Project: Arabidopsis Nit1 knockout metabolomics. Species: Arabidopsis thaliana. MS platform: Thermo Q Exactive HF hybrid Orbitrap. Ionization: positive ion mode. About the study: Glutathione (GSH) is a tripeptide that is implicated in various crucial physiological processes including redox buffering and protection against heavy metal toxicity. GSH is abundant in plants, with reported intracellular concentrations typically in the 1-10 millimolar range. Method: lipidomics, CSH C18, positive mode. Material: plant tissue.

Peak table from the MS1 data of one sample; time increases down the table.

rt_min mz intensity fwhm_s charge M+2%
4.52 806.5357 3.0e5 4 - -
4.53 812.5820 4.3e5 3 - -
4.53 904.5671 3.6e5 7 - -
4.54 797.5975 6.7e5 2 - -
4.55 774.5643 7.0e5 3 - -
4.55 171.1493 4.5e5 11 - -
4.56 688.4912 3.4e6 4 1 8
4.56 337.2739 2.8e6 2 1 -
4.56 309.2426 2.3e6 2 - -
4.56 385.3466 1.8e6 2 - -
4.56 563.4677 1.3e6 2 1 -
4.56 715.5102 4.3e5 5 - -
4.56 571.4715 2.6e6 3 1 -
4.56 192.1423 8.1e5 3 - -
4.56 192.3882 6.5e5 3 - -
4.57 762.3294 1.6e6 3 - -
4.57 192.1372 1.5e6 4 - -
4.58 311.2585 1.5e6 3 - -
4.58 757.1795 9.8e5 2 - -
4.60 233.1608 3.1e6 3 - -
4.60 124.9999 2.6e6 3 - -
4.60 233.4046 2.5e6 2 - -
4.60 233.4112 1.0e6 3 - -
4.61 776.5925 1.5e6 3 - -
4.63 786.5293 1.9e6 3 1 -
4.63 891.5645 1.4e6 3 - -
4.63 304.2134 1.3e6 5 - -
4.64 570.5102 2.3e6 2 1 -
4.64 750.5639 1.8e6 2 - -
4.64 826.5955 1.6e6 2 - -
4.64 892.5670 1.3e6 2 - -
4.65 599.5040 9.7e5 1 - -
4.65 159.0305 8.6e5 4 - -
4.65 413.8013 7.2e5 2 - -
4.66 198.6468 1.8e6 3 - -
4.66 198.8917 1.4e6 3 - -
4.66 198.8974 1.0e6 3 - -
4.66 153.8721 2.9e5 2 - -
4.67 337.2740 2.9e6 3 1 -
4.67 198.6408 2.9e6 3 - -
4.67 597.4881 2.9e6 3 1 -
4.67 777.5529 1.2e6 3 1 -
4.67 339.2900 7.4e5 4 - -
4.67 160.0229 7.9e5 2 - -
4.69 822.6105 3.3e6 3 1 -
4.69 963.6032 2.3e6 5 1 23
4.69 790.5600 2.2e6 2 1 -
4.69 821.5888 1.9e6 3 - -
4.69 601.5197 1.3e6 3 1 -
4.69 743.4847 1.1e6 2 - -
4.69 815.5075 7.3e5 3 1 -
4.69 179.1387 5.5e5 2 - -
4.69 186.1353 4.4e5 2 - -
4.69 179.1434 3.8e5 2 - -
4.69 718.5389 2.8e6 2 1 -
4.69 324.2172 9.2e5 3 - -
4.69 144.1749 4.4e5 2 - -
4.69 301.1414 4.1e5 2 - -
4.69 191.0706 3.7e5 2 - -
4.70 187.0618 7.4e5 3 - -
4.70 778.5382 4.7e5 1 - -
4.71 698.5000 3.7e6 2 1 14
4.71 736.4907 2.4e6 3 1 -
4.71 874.6402 8.1e5 2 1 -
4.71 920.5619 7.0e5 3 - -
4.71 209.0811 5.4e5 3 - -
4.71 393.2908 2.9e5 3 - -
4.71 801.6123 3.0e5 2 - -
4.72 171.1493 5.9e5 3 - -
4.72 681.4736 3.1e5 2 - -
4.72 698.7750 2.9e5 2 - -
4.73 202.1428 8.0e5 3 - -
4.73 179.1252 4.7e5 3 - -
4.73 714.8547 3.4e5 3 - -
4.73 573.4877 3.3e6 3 1 -
4.73 178.6287 3.2e6 3 - -
4.73 178.8743 2.0e6 3 - -
4.73 178.8794 1.4e6 3 - -
4.73 202.1486 5.4e5 3 - -
4.73 233.1124 4.9e5 15 - -
4.73 202.3940 4.1e5 4 - -
4.73 179.1298 3.0e5 3 - -
4.75 185.1274 3.7e6 3 2 -
4.75 185.1328 2.3e6 3 2 -
4.75 754.5385 2.3e6 5 1 -
4.75 599.5032 1.9e6 3 1 -
4.75 185.3782 1.7e6 3 - -
4.75 185.3835 1.0e6 4 - -
4.75 159.0305 8.4e5 5 - -
4.75 643.5273 4.7e5 4 - -
4.75 886.6165 4.1e5 2 - -
4.76 837.5498 1.3e6 3 - -
4.76 860.6033 4.4e5 3 - -
4.77 854.5760 2.2e6 3 1 18
4.77 885.5529 7.7e5 5 1 -
4.77 706.5381 4.4e5 3 - -
4.78 641.5147 2.5e6 3 1 -
4.78 989.6178 2.1e6 3 1 22
4.78 704.5192 4.8e5 6 - -
4.78 376.3962 3.7e5 2 - -
4.78 738.5546 3.1e5 2 - -
4.78 838.5557 9.3e5 4 1 -
4.78 963.6089 4.3e5 2 - -
4.78 129.1024 3.8e5 11 - -
4.79 589.5203 6.1e5 3 - -
4.79 369.3521 5.0e5 3 - -
4.80 903.5644 2.6e6 3 1 24
4.80 923.5168 1.6e6 3 1 46
4.80 760.5943 1.1e6 2 1 -
4.80 799.5338 1.0e6 4 1 10
4.80 841.5232 5.6e5 3 1 -
4.80 308.2077 4.2e5 10 - -
4.80 150.0269 2.1e6 18 - -
4.80 236.1679 2.0e6 11 1 -
4.80 324.2173 1.8e6 10 1 -
4.80 937.5881 8.3e5 3 1 -
4.80 909.5396 7.9e5 2 1 47
4.80 797.5189 6.9e5 3 1 -
4.80 188.0550 5.9e5 10 - -
4.80 436.3426 4.5e5 9 1 -
4.80 921.5714 3.6e5 3 1 -
4.80 804.5532 3.0e5 3 - -
4.80 380.2800 2.9e5 2 - -
4.81 773.5187 1.4e6 3 1 20
4.81 769.4870 1.1e6 3 1 -
4.81 366.2644 1.0e6 12 1 -
4.81 784.4890 8.8e5 3 1 -
4.81 156.1133 8.4e5 12 - -
4.81 395.3678 7.7e5 3 1 -
4.81 478.3900 6.6e5 6 - -
4.81 963.6216 6.5e5 2 1 39
4.81 603.5357 6.4e5 2 1 -
4.81 824.5800 6.3e5 5 - -
4.81 880.5926 5.7e5 2 - -
4.81 258.0979 5.5e5 11 - -
4.81 209.0811 5.4e5 4 - -
4.81 191.0706 5.4e5 3 - -
4.81 413.2669 4.9e5 7 1 -
4.81 748.5499 4.5e5 3 1 -
4.81 302.1445 3.1e5 7 - -
4.81 567.4214 3.0e5 3 - -
4.81 603.5001 3.0e5 2 - -
4.82 700.5737 2.2e6 4 1 12
4.82 722.5556 1.3e6 3 1 -
4.82 927.4892 9.9e5 2 1 39
4.82 864.5887 8.3e5 3 1 -
4.82 350.2547 7.1e5 12 - -
4.83 724.4903 3.6e5 3 - -
4.83 301.1412 1.5e6 7 - -
4.83 214.1021 1.2e6 11 - -
4.83 214.1057 5.8e5 5 - -
4.83 228.1052 5.3e5 11 - -
4.83 214.0708 4.0e5 5 - -
4.83 212.0746 3.6e5 7 - -
4.84 214.0778 1.6e6 7 - -
4.84 411.3627 1.5e6 3 1 -
4.84 883.5386 1.1e6 4 1 -
4.84 216.0951 9.5e5 18 - -
4.84 200.0740 8.5e5 11 - -
4.84 767.4833 6.6e5 4 - -
4.84 749.5184 5.4e5 3 1 -
4.84 405.7860 4.5e5 3 - -
4.84 276.1993 3.5e5 8 - -
4.85 214.0803 1.5e6 5 - -
4.85 236.0742 8.8e5 22 - -
4.85 214.0743 7.1e5 10 - -
4.85 810.5641 3.7e5 3 - -
4.85 214.0324 3.6e5 7 - -
4.85 214.1113 2.9e5 3 - -
4.86 744.5629 1.2e6 3 1 12
4.86 300.1449 9.9e5 11 - -
4.86 908.6315 6.8e5 4 1 -
4.86 792.5582 1.2e6 5 - -
4.86 913.5878 1.0e6 3 1 8
4.86 192.6391 3.6e5 3 - -
4.86 768.4862 3.1e5 4 - -
4.86 944.6469 3.0e5 2 - -
4.88 613.2666 2.4e6 3 1 9
4.88 416.3653 3.5e5 3 - -
4.88 146.0636 3.5e5 12 - -
4.89 187.0577 5.6e5 12 - -
4.89 180.1597 3.0e5 5 - -
4.89 850.5969 3.8e6 3 1 17
4.89 604.4947 2.3e6 3 1 -
4.89 891.5640 2.0e6 4 1 23
4.89 425.8019 1.1e6 4 2 -
4.89 788.5353 4.2e5 2 - -
4.89 818.5684 3.7e5 3 - -
4.89 576.4975 3.4e5 2 - -
4.90 880.5922 3.2e6 3 1 13
4.90 863.5654 1.4e6 3 1 -
4.90 869.5440 1.1e6 3 1 35
4.90 242.1209 6.2e5 13 - -
4.90 183.1353 5.7e5 3 - -
4.90 765.6186 5.6e5 2 - -
4.90 690.5083 5.5e5 7 - -
4.90 793.4978 5.0e5 3 1 -
4.90 923.5184 4.6e5 3 1 20
4.90 209.0812 4.0e5 5 - -
4.90 183.1405 3.6e5 3 - -
4.90 583.4153 3.6e5 3 - -
4.90 800.6566 3.3e5 3 - -
4.91 786.5732 1.0e6 3 1 -
4.91 901.5489 8.0e5 3 1 -
4.91 247.1669 4.7e5 12 - -
4.91 967.5784 3.8e5 2 1 -
4.91 194.1214 3.7e5 10 - -
4.91 794.5922 2.5e6 3 1 -
4.91 747.6088 1.2e6 7 1 34
4.91 919.5592 1.1e6 7 1 -
4.91 808.5496 1.0e6 4 1 -
4.91 144.3771 9.4e5 3 - -
4.91 728.5240 9.1e5 4 - -
4.91 793.5680 8.7e5 3 - -
4.91 206.0896 7.9e5 12 - -
4.91 191.6365 7.7e5 3 2 -
4.91 836.6389 7.2e5 3 1 -
4.91 144.3807 5.8e5 3 - -
4.91 784.5473 5.5e5 3 1 -
4.91 191.6419 4.8e5 3 - -
4.91 144.6280 4.2e5 2 - -
4.91 467.2776 4.1e5 3 - -
4.91 601.4259 3.6e5 3 1 -
4.91 392.7786 3.5e5 2 2 -
4.91 787.4869 3.5e5 3 1 -
4.91 429.3734 3.4e5 6 - -
4.91 191.8874 3.2e5 3 - -
4.91 338.3420 3.1e5 2 - -
4.91 870.6077 2.9e5 3 - -
4.92 404.7784 1.0e6 4 2 -
4.92 550.4174 6.5e5 2 - -
4.93 744.5639 1.4e6 3 1 -
4.93 813.5499 5.7e5 2 - -
4.93 551.4231 4.9e5 3 1 -
4.93 572.5254 4.3e5 2 - -
4.93 383.3312 2.9e5 2 - -
4.94 903.5634 1.6e6 3 - -
4.94 972.6628 8.1e5 3 1 -
4.94 752.5442 7.9e5 3 - -
4.94 885.4805 6.5e5 2 - -
4.94 563.5036 5.3e5 2 - -
4.95 770.0606 1.2e6 3 - -
4.96 190.1459 1.7e6 4 - -
4.96 758.2074 1.0e6 2 - -
4.96 190.3917 4.0e5 3 - -
4.97 184.0736 3.5e6 4 - -
4.97 190.1405 2.4e6 4 - -
4.97 758.1897 2.1e6 3 2 -
4.97 576.5074 1.6e6 4 - -
4.97 311.2586 1.6e6 4 - -
4.97 124.9999 1.2e6 2 - -
4.97 233.6645 5.6e5 4 - -
4.98 314.2774 1.9e6 5 - -
4.98 216.0962 1.1e6 3 - -
4.99 233.9089 4.1e5 4 - -
4.99 575.5045 3.7e6 4 - -
4.99 233.6578 8.2e5 4 - -
4.99 594.5171 4.6e5 4 - -
5.00 613.4830 7.8e5 3 - -
5.01 263.2373 7.4e5 2 - -
5.01 788.5458 2.9e6 3 1 -
5.01 339.2900 1.9e6 2 - -
5.01 309.2427 1.1e6 2 - -
5.01 747.6092 6.5e5 1 - -
5.02 573.4886 2.9e6 4 1 -
5.02 923.5183 2.0e6 4 1 -
5.02 900.6338 1.4e6 2 1 -
5.02 940.5150 9.7e5 3 - -
5.03 247.1669 5.7e5 7 - -
5.03 192.8971 3.1e5 3 - -
5.04 808.5455 2.1e6 4 1 -
5.04 214.1014 1.1e6 3 - -
5.04 192.6412 1.1e6 4 - -
5.04 215.0884 8.0e5 3 - -
5.04 404.7785 6.5e5 3 - -
5.05 196.3994 3.2e6 4 - -
5.05 773.5887 3.1e6 6 1 -
5.05 785.5026 2.9e6 2 - -
5.05 383.3678 1.2e6 4 - -
5.05 784.1883 1.0e6 2 - -
5.05 192.6465 7.5e5 5 - -
5.05 812.1549 6.1e5 3 - -
5.05 192.8924 5.7e5 3 - -
5.05 261.2216 2.9e5 2 - -
5.06 603.5351 3.2e6 2 1 -
5.06 335.2584 3.2e6 4 1 -
5.06 792.5758 3.0e6 2 1 17
5.06 909.5388 1.9e6 2 1 39
5.06 754.5384 1.8e6 3 1 -
5.06 925.5286 1.8e6 5 1 -
5.06 599.5041 1.6e6 5 - -
5.06 795.5772 1.1e6 3 2 -
5.06 783.5753 7.4e5 2 - -
5.06 199.1449 7.1e5 5 - -
5.06 903.5641 7.0e5 5 - -
5.06 714.5073 6.8e5 4 - -
5.06 825.7478 6.7e5 2 - -
5.06 338.2776 6.6e5 2 - -
5.06 814.5594 5.9e5 2 - -
5.06 791.5063 5.0e5 2 - -
5.06 199.1506 4.7e5 4 - -
5.06 199.3960 4.6e5 4 - -
5.07 258.0979 6.7e5 6 - -
5.08 965.6186 1.3e6 3 - -
5.08 824.6257 8.0e5 3 1 -
5.08 200.0740 5.8e5 3 - -
5.08 818.5264 5.6e5 3 - -
5.08 904.5682 5.0e5 2 - -
5.09 301.1412 1.4e6 3 - -
5.09 324.2173 1.3e6 4 1 -
5.09 478.3897 4.7e5 6 - -
5.09 413.2668 3.6e5 2 - -
5.09 129.1024 3.3e5 3 - -
5.10 163.1331 1.7e6 51 - -
5.10 214.0803 1.1e6 4 - -
5.10 156.1133 8.0e5 6 - -
5.10 188.0550 4.6e5 3 - -
5.10 187.0578 4.1e5 7 - -
5.10 436.3429 3.1e5 4 - -
5.10 392.7788 2.9e5 5 - -
5.10 132.1384 2.9e5 5 - -
5.11 214.1018 1.3e6 6 - -
5.11 817.5234 8.8e5 3 - -
5.11 214.0744 5.2e5 5 - -
5.11 214.1458 3.1e5 4 - -
5.11 212.0743 3.1e5 7 - -
5.11 144.1749 3.0e5 6 - -
5.11 586.4389 7.8e5 3 - -
5.11 823.6049 4.7e5 3 - -
5.11 832.5829 4.4e5 2 - -
5.12 509.5050 8.5e5 3 1 -
5.12 202.6469 7.9e5 3 - -
5.12 202.6525 4.8e5 4 - -
5.12 202.8979 3.8e5 3 - -
5.12 765.5352 3.8e5 2 - -
5.13 214.1056 4.3e5 3 - -
5.15 196.3937 3.0e6 3 - -
5.15 717.4519 2.7e6 3 - -
5.15 179.3833 2.6e6 3 - -
5.15 554.5156 1.7e6 3 1 -
5.15 923.5174 1.1e6 3 1 24
5.15 803.6300 1.0e6 4 1 -
5.15 179.6289 1.0e6 3 - -
5.15 716.8765 8.2e5 3 - -
5.15 716.1879 6.0e5 3 - -
5.15 565.5200 3.4e5 3 - -
5.15 192.1386 3.2e5 12 - -
5.16 196.1488 3.6e6 4 - -
5.16 196.3995 1.9e6 4 - -
5.16 904.5661 4.5e5 5 - -
5.17 184.0736 7.2e5 4 - -
5.18 196.6499 4.1e5 3 - -
5.18 786.5066 3.6e5 2 - -
5.19 619.5305 3.4e6 3 1 -
5.19 814.5605 2.2e6 3 1 15
5.19 840.5874 2.1e6 3 1 21
5.19 556.5305 1.8e6 3 1 -
5.19 756.5544 1.4e6 3 1 -
5.19 601.5194 8.7e5 3 - -
5.19 341.3057 7.6e5 5 - -
5.19 304.2096 5.6e5 4 - -
5.19 896.5242 4.9e5 5 - -
5.19 765.5268 7.7e5 3 - -
5.19 643.5308 6.0e5 3 - -
5.19 832.5842 4.3e5 2 1 -
5.19 214.0742 4.2e5 2 - -
5.19 981.5916 3.7e5 2 - -
5.21 827.5647 2.4e6 3 1 15
5.21 445.3680 2.1e6 3 1 -
5.21 644.5623 7.7e5 3 - -
5.21 185.6314 4.4e5 3 - -
5.21 214.0803 1.2e6 2 - -
5.21 214.1019 1.1e6 3 - -
5.21 580.4942 6.6e5 3 - -
5.21 367.2679 3.1e5 2 - -
5.21 585.4303 3.1e5 3 - -
5.22 991.6350 5.9e5 3 1 -
5.22 1006.6624 4.1e5 2 - -
5.22 778.5960 3.8e5 3 1 -
5.24 749.5342 1.4e6 4 1 -
5.24 629.2257 4.0e5 4 1 -
5.24 885.5543 3.6e6 5 1 -
5.24 226.8766 2.4e6 6 2 -
5.24 227.1271 1.7e6 6 2 -
5.24 226.8838 1.5e6 5 2 -
5.24 227.1344 1.1e6 6 - -
5.24 986.6789 8.5e5 4 1 -
5.24 836.6364 5.6e5 2 - -
5.24 1008.6453 4.7e5 4 - -
5.24 1104.6965 3.0e5 3 - -
5.27 214.1005 9.4e5 6 - -
5.27 480.5508 8.7e5 4 - -
5.27 906.5162 3.3e6 4 - -
5.27 907.4171 1.2e6 6 - -
5.27 994.6284 1.1e6 5 1 55
5.27 1009.6480 3.5e5 5 - -
5.28 907.4382 7.7e5 2 - -
5.28 247.1669 5.3e5 13 - -
5.29 771.5166 8.9e5 2 - -
5.29 921.5037 3.4e5 4 1 -
